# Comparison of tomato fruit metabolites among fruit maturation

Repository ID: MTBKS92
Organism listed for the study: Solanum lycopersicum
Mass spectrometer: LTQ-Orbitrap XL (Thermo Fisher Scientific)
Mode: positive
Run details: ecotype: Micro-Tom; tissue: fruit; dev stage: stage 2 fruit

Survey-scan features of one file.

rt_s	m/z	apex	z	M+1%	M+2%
1216	108.613	1.3e5	-	-	-
1216	758.810	1.3e5	2	59	-
1216	751.814	8.2e4	2	82	-
1216	485.548	6.5e4	3	67	-
1216	818.844	5.6e4	-	-	-
1216	748.819	5.4e4	2	48	-
1216	956.111	5.2e4	-	-	-
1216	750.820	4.8e4	2	77	-
1216	735.811	4.7e4	-	-	-
1216	728.813	4.7e4	2	93	-
1216	550.895	4.6e4	-	-	-
1216	1020.970	4.1e4	2	95	-
1218	1350.625	3.0e5	2	138	-
1218	513.197	1.3e5	1	24	-
1218	906.763	6.2e4	-	-	-
1218	684.762	5.7e4	1	37	-
1218	562.286	4.4e4	2	69	-
1218	685.302	4.2e4	-	-	-
1219	661.757	2.9e5	2	54	-
1219	634.799	2.4e5	2	62	-
1219	661.255	2.1e5	-	-	-
1219	436.184	1.8e5	3	62	-
1219	974.496	1.7e5	1	67	-
1219	676.775	1.5e5	1	28	-
1219	645.790	1.4e5	2	70	-
1219	259.081	1.3e5	-	-	-
1219	140.955	1.2e5	-	-	-
1219	1106.538	1.1e5	1	54	-
1219	568.778	1.1e5	2	53	-
1219	241.071	1.0e5	-	-	-
1219	472.746	9.2e4	2	80	-
1219	430.858	8.3e4	3	42	-
1219	900.752	8.3e4	3	97	-
1219	669.780	8.2e4	2	66	-
1219	907.434	8.2e4	-	-	-
1219	141.067	7.1e4	-	-	-
1219	646.778	6.5e4	2	62	-
1219	907.769	6.0e4	-	-	-
1219	406.725	4.9e4	-	-	-
1219	1278.108	4.9e4	-	-	-
